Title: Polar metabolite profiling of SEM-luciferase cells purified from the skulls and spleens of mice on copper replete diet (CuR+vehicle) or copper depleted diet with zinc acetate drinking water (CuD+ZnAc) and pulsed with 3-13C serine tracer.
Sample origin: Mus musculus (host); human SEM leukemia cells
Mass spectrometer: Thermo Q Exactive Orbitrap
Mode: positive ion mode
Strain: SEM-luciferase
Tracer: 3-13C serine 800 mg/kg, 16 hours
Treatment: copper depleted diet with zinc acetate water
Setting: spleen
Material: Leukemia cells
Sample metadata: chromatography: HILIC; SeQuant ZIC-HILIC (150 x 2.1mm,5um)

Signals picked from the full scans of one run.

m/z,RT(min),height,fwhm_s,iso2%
157.060,3.99,2.0e5,14,-
421.312,3.99,1.8e5,17,-
290.231,3.99,1.3e5,29,-
240.191,3.99,1.2e5,32,-
328.991,3.99,1.2e5,10,-
414.006,4.00,5.2e5,14,-
414.207,4.00,1.8e5,11,-
217.068,4.00,1.5e5,38,-
255.085,4.00,1.4e5,24,-
195.075,4.00,1.3e5,18,-
133.079,4.00,1.3e5,6,-
281.165,4.00,1.0e5,20,-
658.475,4.04,1.2e5,5,-
796.553,4.04,1.2e5,21,-
483.378,4.04,1.2e5,15,-
378.150,4.04,1.1e5,22,-
340.332,4.06,2.3e5,75,-
285.196,4.06,1.8e5,42,-
183.076,4.06,1.3e5,29,-
810.025,4.06,1.2e5,8,-
201.086,4.08,6.3e5,28,-
210.041,4.08,1.9e5,40,-
180.101,4.08,1.3e5,22,-
484.224,4.08,9.7e4,10,-
419.090,4.10,1.1e5,11,-
205.118,4.12,2.0e5,8,-
338.144,4.14,1.2e5,14,-
85.028,4.16,3.5e5,8,-
324.275,4.16,1.9e5,60,-
333.285,4.16,1.6e5,55,-
251.179,4.16,1.4e5,7,-
537.158,4.16,1.2e5,8,-
238.085,4.16,1.1e5,21,-
356.151,4.16,9.1e4,11,-
297.231,4.18,1.5e5,31,-
414.213,4.18,1.3e5,9,-
682.453,4.18,1.1e5,23,-
417.974,4.20,2.5e5,72,-
142.062,4.22,2.5e5,13,-
207.129,4.22,1.6e5,18,-
148.096,4.22,1.5e5,28,-
560.012,4.22,9.9e4,10,-
527.402,4.22,8.9e4,10,-
89.997,4.23,7.9e5,78,-
73.076,4.23,6.6e5,8,-
112.086,4.23,6.3e5,7,-
256.257,4.23,2.8e5,73,-
144.065,4.23,2.5e5,15,-
395.973,4.23,2.4e5,34,-
132.096,4.23,2.0e5,13,-
103.500,4.23,1.9e5,69,-
502.213,4.23,1.2e5,17,-
91.713,4.23,1.2e5,29,-
459.948,4.25,2.3e5,38,-
358.185,4.25,1.1e5,14,-
204.137,4.27,2.4e5,31,-
396.957,4.27,2.4e5,76,-
414.029,4.27,1.5e5,10,-
205.119,4.29,4.0e5,14,-
204.200,4.29,2.3e5,30,-
174.127,4.29,1.3e5,16,-
815.663,4.29,8.7e4,10,-
204.131,4.31,9.8e5,28,-
144.101,4.31,7.1e5,31,-
89.995,4.31,6.3e5,78,-
85.028,4.31,5.6e5,11,-
204.108,4.31,4.2e5,26,-
84.508,4.31,1.2e5,9,-
149.070,4.31,1.2e5,8,-
233.153,4.31,1.0e5,8,-
648.347,4.31,9.7e4,10,-
142.049,4.33,2.8e5,23,-
138.121,4.33,2.4e5,32,-
219.054,4.35,1.6e5,65,-
321.301,4.35,1.0e5,13,-
215.064,4.37,1.8e5,13,-
162.112,4.37,1.8e5,14,-
179.063,4.39,1.8e5,60,-
814.942,4.39,1.6e5,26,-
290.259,4.39,1.2e5,14,-
756.520,4.39,1.2e5,6,-
85.028,4.41,6.5e5,14,-
345.071,4.41,6.4e5,9,-
528.040,4.41,4.7e5,30,-
209.090,4.41,3.5e5,16,-
90.108,4.41,2.5e5,59,-
102.091,4.41,1.9e5,53,-
285.196,4.41,1.5e5,9,-
810.025,4.41,1.5e5,17,-
537.158,4.41,1.5e5,10,-
398.955,4.43,5.7e5,10,-
205.118,4.43,4.1e5,9,-
337.315,4.43,2.4e5,25,-
215.136,4.43,2.3e5,15,-
112.075,4.43,1.9e5,77,-
132.105,4.43,1.8e5,21,-
658.475,4.43,1.4e5,18,-
560.294,4.43,1.3e5,10,-
204.113,4.44,7.9e5,29,-
364.971,4.44,3.2e5,40,-
204.198,4.44,2.1e5,6,-
150.127,4.44,1.7e5,31,-
173.132,4.44,1.5e5,33,-
260.069,4.44,1.2e5,8,-
415.075,4.46,3.4e5,13,-
213.121,4.46,2.4e5,16,-
214.069,4.46,1.9e5,11,-
420.127,4.46,1.8e5,13,-
152.070,4.46,1.3e5,22,-
334.099,4.46,1.3e5,9,-
150.112,4.46,9.3e4,8,-
271.030,4.48,5.8e5,17,-
127.015,4.48,2.8e5,8,-
98.984,4.48,2.6e5,10,-
438.035,4.48,2.6e5,9,-
173.128,4.48,1.8e5,34,-
752.373,4.48,1.4e5,17,-
241.060,4.50,9.7e5,8,-
122.071,4.50,9.7e5,6,-
168.011,4.50,6.1e5,17,-
154.097,4.50,5.7e5,11,-
136.086,4.50,5.3e5,18,-
151.097,4.50,4.4e5,17,-
166.097,4.50,4.4e5,13,-
179.092,4.50,4.2e5,13,-
113.071,4.50,3.9e5,8,-
330.046,4.50,3.8e5,8,-
366.986,4.50,3.0e5,22,-
350.994,4.50,3.0e5,21,-
139.086,4.50,2.8e5,16,-
190.108,4.50,2.8e5,10,-
138.066,4.50,2.8e5,16,-
125.082,4.50,2.6e5,30,-
421.312,4.50,2.0e5,21,-
332.133,4.50,2.0e5,6,-
165.113,4.50,2.0e5,9,-
217.115,4.50,1.9e5,17,-
295.142,4.50,1.6e5,36,-
230.170,4.50,1.6e5,31,-
420.296,4.50,1.5e5,115,-
186.148,4.50,1.5e5,29,-
276.062,4.50,1.4e5,20,-
253.098,4.52,1.2e6,169,-
162.075,4.52,8.1e5,21,-
420.933,4.52,7.7e5,37,-
830.876,4.52,5.7e5,17,-
696.987,4.52,5.1e5,17,-
319.007,4.52,4.7e5,11,-
543.998,4.52,3.5e5,15,-
76.075,4.52,3.3e5,24,-
134.106,4.52,2.0e5,37,-
180.101,4.52,2.0e5,22,-
402.074,4.52,2.0e5,23,-
362.141,4.52,1.9e5,8,-
234.144,4.52,1.8e5,8,-
147.076,4.52,1.8e5,11,-
228.228,4.52,1.4e5,55,-
869.916,4.52,1.4e5,36,-
90.055,4.52,1.3e5,34,-
174.075,4.52,1.2e5,16,-
283.029,4.54,8.0e5,18,-
98.071,4.54,7.1e5,9,-
87.099,4.54,5.3e5,39,-
459.044,4.54,3.5e5,14,-
750.375,4.54,3.1e5,17,-
533.354,4.54,2.5e5,45,-
747.539,4.54,2.4e5,31,-
814.598,4.54,2.0e5,13,-
742.504,4.54,1.9e5,10,-
186.112,4.54,1.8e5,24,-
227.099,4.54,1.7e5,13,-
159.076,4.54,1.6e5,8,-
748.585,4.54,1.6e5,10,-
194.117,4.56,2.6e5,15,-
120.044,4.56,2.4e5,54,-
133.098,4.56,2.2e5,25,-
75.055,4.56,2.0e5,78,-
73.076,4.58,8.7e5,14,-
207.016,4.58,2.2e5,34,-
118.120,4.60,8.9e5,13,-
844.408,4.60,7.1e5,75,-
129.104,4.60,5.8e5,13,-
344.212,4.60,4.3e5,33,-
448.951,4.60,3.5e5,14,-
132.096,4.60,2.7e5,30,-
177.057,4.60,2.3e5,25,-
227.136,4.60,2.0e5,32,-
560.294,4.60,1.9e5,7,-
535.057,4.60,1.9e5,28,-
736.543,4.60,1.8e5,19,-
200.183,4.60,1.3e5,13,-
137.082,4.62,5.5e5,18,-
560.013,4.62,5.3e5,15,-
354.971,4.62,4.4e5,90,-
90.547,4.62,4.0e5,33,-
436.906,4.62,3.5e5,13,-
90.546,4.62,3.3e5,33,-
830.426,4.62,3.2e5,40,-
163.097,4.62,3.2e5,9,-
452.903,4.62,2.6e5,24,-
